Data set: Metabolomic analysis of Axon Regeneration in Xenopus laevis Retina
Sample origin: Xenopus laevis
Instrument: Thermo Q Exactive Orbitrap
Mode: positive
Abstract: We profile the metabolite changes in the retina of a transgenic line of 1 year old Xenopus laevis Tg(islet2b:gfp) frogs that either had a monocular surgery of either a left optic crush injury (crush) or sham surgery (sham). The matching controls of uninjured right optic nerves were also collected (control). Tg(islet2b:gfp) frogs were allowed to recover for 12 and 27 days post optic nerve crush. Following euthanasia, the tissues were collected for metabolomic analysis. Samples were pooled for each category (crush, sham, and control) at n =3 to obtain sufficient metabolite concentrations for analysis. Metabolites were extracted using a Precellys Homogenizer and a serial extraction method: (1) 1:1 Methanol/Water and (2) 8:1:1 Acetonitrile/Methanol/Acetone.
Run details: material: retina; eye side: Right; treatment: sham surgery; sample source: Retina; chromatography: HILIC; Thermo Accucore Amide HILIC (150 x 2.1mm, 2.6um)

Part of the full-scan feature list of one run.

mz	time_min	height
615.3253	1.37	1.7e5
416.2840	1.37	1.7e5
160.1328	1.37	1.7e5
497.2345	1.37	1.7e5
374.3405	1.37	1.6e5
91.0544	1.37	1.6e5
121.0162	1.37	1.6e5
144.9818	1.37	1.6e5
338.2597	1.37	1.6e5
342.3356	1.37	1.6e5
449.2860	1.37	1.6e5
108.0809	1.37	1.6e5
81.9883	1.37	1.6e5
571.2990	1.37	1.5e5
150.1274	1.37	1.5e5
106.0653	1.37	1.5e5
330.3145	1.37	1.5e5
752.5135	1.37	1.4e5
312.2887	1.37	1.4e5
84.0642	1.37	1.4e5
763.3779	1.37	1.4e5
371.0913	1.37	1.4e5
786.4745	1.37	1.3e5
106.1114	1.37	1.3e5
481.2604	1.37	1.3e5
564.3572	1.37	1.2e5
433.2823	1.37	1.2e5
205.1906	1.37	1.2e5
729.4165	1.37	1.2e5
102.0552	1.37	1.1e5
277.1042	1.37	1.1e5
279.0834	1.37	1.1e5
129.1385	1.37	1.1e5
625.3904	1.37	1.1e5
268.2109	1.37	1.1e5
460.3099	1.37	1.1e5
146.9800	1.37	1.1e5
495.0891	1.37	1.1e5
594.3748	1.37	1.0e5
434.2654	1.37	1.0e5
144.1380	1.37	1.0e5
560.4138	1.37	1.0e5
659.3511	1.37	1.0e5
669.4165	1.37	9.9e4
389.2497	1.37	9.5e4
71.0820	1.37	9.5e4
388.3925	1.37	9.2e4
312.3615	1.37	9.0e4
525.2869	1.37	8.8e4
188.1641	1.37	8.8e4
122.0964	1.37	8.7e4
541.2611	1.37	8.6e4
405.0521	1.37	8.5e4
499.2210	1.37	8.4e4
272.2939	1.37	8.4e4
136.1118	1.37	8.2e4
302.2834	1.37	8.2e4
703.3774	1.37	8.2e4
329.2352	1.37	8.2e4
529.2698	1.37	8.1e4
174.1485	1.37	8.1e4
368.3512	1.37	8.0e4
254.2835	1.37	8.0e4
132.0030	1.37	7.8e4
439.2206	1.37	7.5e4
285.2092	1.37	7.5e4
405.2597	1.37	7.4e4
75.0940	1.37	7.3e4
414.3357	1.37	7.2e4
90.0917	1.37	7.1e4
228.2316	1.37	7.1e4
186.1848	1.37	7.0e4
521.3345	1.37	7.0e4
511.0841	1.37	7.0e4
479.0944	1.37	6.9e4
721.3481	1.37	6.8e4
378.1970	1.37	6.7e4
604.4398	1.37	6.7e4
193.1808	1.37	6.7e4
465.2598	1.37	6.7e4
113.1074	1.48	1.1e6
324.1501	1.48	9.5e5
360.3612	1.48	8.9e5
344.2268	1.48	8.6e5
388.2528	1.48	7.5e5
318.2912	1.48	6.9e5
125.1072	1.48	6.9e5
300.3251	1.48	6.9e5
167.1539	1.48	5.6e5
233.2006	1.48	5.5e5
305.1561	1.48	5.5e5
432.2789	1.48	5.3e5
328.2319	1.48	5.3e5
118.1226	1.48	5.2e5
139.1226	1.48	5.1e5
282.3147	1.48	4.9e5
263.0881	1.48	4.9e5
240.1798	1.48	4.8e5
203.1749	1.48	4.7e5
353.1441	1.48	4.5e5
273.1664	1.48	4.5e5
141.1382	1.48	4.2e5
256.1746	1.48	4.1e5
217.1041	1.48	4.1e5
261.1301	1.48	4.0e5
118.0862	1.48	3.7e5
346.3093	1.48	3.5e5
228.2680	1.48	3.3e5
196.2054	1.48	3.0e5
111.0917	1.48	2.9e5
132.1017	1.48	2.9e5
308.2421	1.48	2.6e5
337.1453	1.48	2.6e5
182.1899	1.48	2.5e5
130.1588	1.48	2.4e5
296.2423	1.48	2.4e5
326.3771	1.48	2.4e5
372.2580	1.48	2.3e5
478.2915	1.48	2.3e5
116.1070	1.48	2.2e5
520.3311	1.48	2.1e5
210.1330	1.48	2.1e5
493.3120	1.48	2.0e5
318.2782	1.48	2.0e5
472.3617	1.48	1.9e5
365.1561	1.48	1.9e5
331.2080	1.48	1.9e5
336.2733	1.48	1.9e5
119.1178	1.48	1.8e5
127.1228	1.48	1.8e5
277.1132	1.48	1.8e5
208.1174	1.48	1.8e5
313.3202	1.48	1.7e5
155.1441	1.48	1.7e5
506.3229	1.48	1.7e5
527.2730	1.48	1.6e5
153.1382	1.48	1.6e5
516.3879	1.48	1.6e5
621.4382	1.48	1.5e5
195.1222	1.48	1.5e5
366.2910	1.48	1.5e5
314.3043	1.48	1.5e5
587.2730	1.48	1.5e5
212.1486	1.48	1.5e5
144.9818	1.48	1.5e5
155.1538	1.48	1.5e5
313.1975	1.48	1.5e5
183.1618	1.48	1.4e5
416.2841	1.48	1.4e5
321.1300	1.48	1.4e5
270.2783	1.48	1.4e5
242.2835	1.48	1.3e5
462.2966	1.48	1.3e5
251.1846	1.48	1.3e5
250.2006	1.48	1.3e5
348.3250	1.48	1.3e5
160.1328	1.48	1.3e5
195.1487	1.48	1.3e5
215.1248	1.48	1.3e5
285.2892	1.48	1.2e5
428.3358	1.48	1.2e5
489.3600	1.48	1.2e5
239.1481	1.48	1.2e5
296.2938	1.48	1.2e5
312.2886	1.48	1.2e5
114.1277	1.48	1.1e5
285.3272	1.48	1.1e5
268.2109	1.48	1.1e5
581.3640	1.48	1.1e5
338.2598	1.48	1.1e5
258.2783	1.48	1.1e5
222.1694	1.48	1.1e5
128.1180	1.48	1.1e5
571.2989	1.48	1.1e5
483.2469	1.48	1.1e5
73.0765	1.48	1.0e5
374.3406	1.48	1.0e5
129.1384	1.48	1.0e5
449.2859	1.48	9.9e4
271.2736	1.48	9.7e4
150.1274	1.48	9.7e4
550.3487	1.48	9.6e4
350.1657	1.48	9.6e4
270.3146	1.48	9.5e4
301.2040	1.48	9.5e4
91.0544	1.48	9.5e4
378.1968	1.48	9.3e4
400.3045	1.48	9.1e4
255.1560	1.48	8.8e4
434.2655	1.48	8.6e4
312.3615	1.48	8.6e4
158.1535	1.48	8.5e4
155.1175	1.48	8.4e4
497.2343	1.48	8.4e4
146.9800	1.48	8.4e4
277.0769	1.48	8.3e4
299.3050	1.48	8.1e4
277.1041	1.48	8.0e4
460.3100	1.48	7.6e4
278.2318	1.48	7.4e4
560.4139	1.48	7.3e4
387.0859	1.48	7.3e4
205.1905	1.48	7.1e4
330.3144	1.48	7.1e4
143.1176	1.48	7.1e4
79.9902	1.49	8.4e5
87.1002	1.49	5.8e5
95.0607	1.49	4.1e5
102.1279	1.49	3.8e5
103.0949	1.49	3.1e5
69.0453	1.49	2.4e5
597.3381	1.49	2.0e5
553.3120	1.49	2.0e5
409.1821	1.49	1.8e5
631.2990	1.49	1.7e5
123.0790	1.49	1.6e5
675.3252	1.49	1.6e5
641.3642	1.49	1.6e5
537.3380	1.49	1.3e5
453.2082	1.49	1.3e5
685.3904	1.49	1.3e5
121.0162	1.49	1.2e5
543.2470	1.49	1.1e5
106.0458	1.49	1.1e5
102.0552	1.49	1.1e5
342.3356	1.49	1.0e5
719.3513	1.49	9.7e4
509.2860	1.49	9.3e4
625.3902	1.49	9.1e4
81.9883	1.49	7.9e4
89.1158	1.49	7.7e4
763.3774	1.49	6.8e4
83.0608	1.53	9.3e5
102.0915	1.58	1.5e6
284.3236	1.58	1.0e5
284.3227	1.58	9.4e4
105.1043	1.67	8.0e4
144.9819	1.69	8.4e4
352.1813	1.72	1.4e6
279.0925	1.72	1.4e6
324.1502	1.72	5.6e5
240.1798	1.72	2.7e5
296.2423	1.72	1.5e5
250.2006	1.72	8.4e4
462.2965	1.72	7.8e4
251.1846	1.72	7.3e4
88.1124	1.84	1.0e6
87.1002	1.84	3.7e5
342.3355	1.93	7.9e4
121.0161	1.93	7.6e4
146.1171	1.98	1.0e6
217.1039	1.98	2.7e5
284.3235	1.98	1.5e5
210.1329	1.98	1.3e5
144.9816	1.98	1.1e5
215.1247	1.98	1.1e5
119.1177	1.98	1.0e5
312.2885	1.98	7.6e4
183.1616	1.98	6.8e4
79.9902	2.05	1.3e6
74.0799	2.05	1.2e5
206.1019	2.05	1.1e5
218.1075	2.05	1.0e5
74.0938	2.05	9.6e4
701.4225	2.05	8.7e4
295.0877	2.05	8.7e4
362.3681	2.05	8.2e4
352.2523	2.05	8.0e4
178.1221	2.05	8.0e4
332.2115	2.05	7.7e4
379.2002	2.05	7.6e4
303.1407	2.05	7.3e4
196.1440	2.05	6.9e4
626.3939	2.05	6.7e4
72.0814	2.09	8.6e4
478.2917	2.11	1.5e6
313.3203	2.11	1.5e6
365.1561	2.11	1.5e6
212.1487	2.11	1.5e6
331.2080	2.11	1.5e6
409.1821	2.11	1.5e6
97.0763	2.11	1.4e6
597.3379	2.11	1.4e6
472.3619	2.11	1.4e6
321.1300	2.11	1.4e6
314.3043	2.11	1.4e6
553.3122	2.11	1.4e6
277.1132	2.11	1.4e6
393.2081	2.11	1.4e6
313.1974	2.11	1.4e6
587.2729	2.11	1.3e6
372.2580	2.11	1.3e6
116.1070	2.11	1.3e6
160.1328	2.11	1.3e6
631.2991	2.11	1.3e6
348.3250	2.11	1.3e6
127.1228	2.11	1.3e6
210.1331	2.11	1.3e6
144.9818	2.11	1.3e6
342.3357	2.11	1.3e6
182.1899	2.11	1.2e6
285.2892	2.11	1.2e6
296.2939	2.11	1.2e6
270.2783	2.11	1.2e6
312.2887	2.11	1.2e6
155.1441	2.11	1.2e6
493.3123	2.11	1.2e6
742.4483	2.11	1.1e6
708.4873	2.11	1.1e6
336.2733	2.11	1.1e6
506.3228	2.11	1.1e6
114.1278	2.11	1.1e6
153.1383	2.11	1.1e6
368.4239	2.11	1.1e6
268.2109	2.11	1.1e6
251.1847	2.11	1.1e6
119.1179	2.11	1.1e6
641.3642	2.11	1.0e6
378.1969	2.11	1.0e6
462.2966	2.11	1.0e6
208.1174	2.11	9.9e5
453.2082	2.11	9.8e5
374.3406	2.11	9.8e5
497.2344	2.11	9.8e5
338.2598	2.11	9.7e5
242.2835	2.11	9.5e5
366.2910	2.11	9.4e5
115.1230	2.11	9.2e5
675.3252	2.11	9.1e5
299.3050	2.11	9.1e5
101.1076	2.11	9.0e5
527.2729	2.11	8.9e5
271.2736	2.11	8.8e5
239.1481	2.11	8.8e5
520.3313	2.11	8.7e5
537.3382	2.11	8.4e5
437.2343	2.11	8.3e5
258.2784	2.11	8.3e5
516.3878	2.11	8.3e5
543.2471	2.11	8.2e5
416.2840	2.11	8.1e5
285.3272	2.11	8.0e5
387.0860	2.11	7.8e5
428.3358	2.11	7.8e5
550.3490	2.11	7.6e5
255.1560	2.11	7.4e5
195.1488	2.11	7.4e5
509.2857	2.11	7.3e5
270.3146	2.11	7.3e5
250.2006	2.11	7.3e5
371.0911	2.11	7.2e5
155.1175	2.11	7.1e5
82.0530	2.11	7.1e5
150.1274	2.11	7.0e5
277.1042	2.11	7.0e5
685.3908	2.11	6.9e5
195.1223	2.11	6.9e5
222.1693	2.11	6.9e5
483.2470	2.11	6.9e5
312.3616	2.11	6.8e5
449.2860	2.11	6.7e5
132.0030	2.11	6.7e5
215.1248	2.11	6.7e5
129.1385	2.11	6.6e5
719.3515	2.11	6.6e5
102.0552	2.11	6.5e5
752.5132	2.11	6.4e5
91.0545	2.11	6.3e5
158.1536	2.11	6.3e5
571.2990	2.11	6.3e5
146.9800	2.11	6.2e5
155.1539	2.11	6.1e5
434.2655	2.11	6.1e5
330.3143	2.11	6.1e5
90.0917	2.11	6.0e5
71.0820	2.11	5.9e5
560.4141	2.11	5.9e5
786.4744	2.11	5.9e5
143.1176	2.11	5.9e5
495.0892	2.11	5.8e5
326.2526	2.11	5.8e5
183.1619	2.11	5.7e5
400.3045	2.11	5.7e5
174.1485	2.11	5.7e5
301.2842	2.11	5.5e5
581.3643	2.11	5.5e5
75.0940	2.11	5.5e5
541.2605	2.11	5.2e5
122.0964	2.11	5.2e5
564.3572	2.11	5.2e5
106.0653	2.11	5.1e5
121.9743	2.11	5.0e5
625.3902	2.11	5.0e5
188.1641	2.11	5.0e5
228.2316	2.11	4.9e5
608.3834	2.11	4.8e5
334.2860	2.11	4.7e5
302.2837	2.11	4.7e5
97.0399	2.11	4.7e5
202.1796	2.11	4.6e5
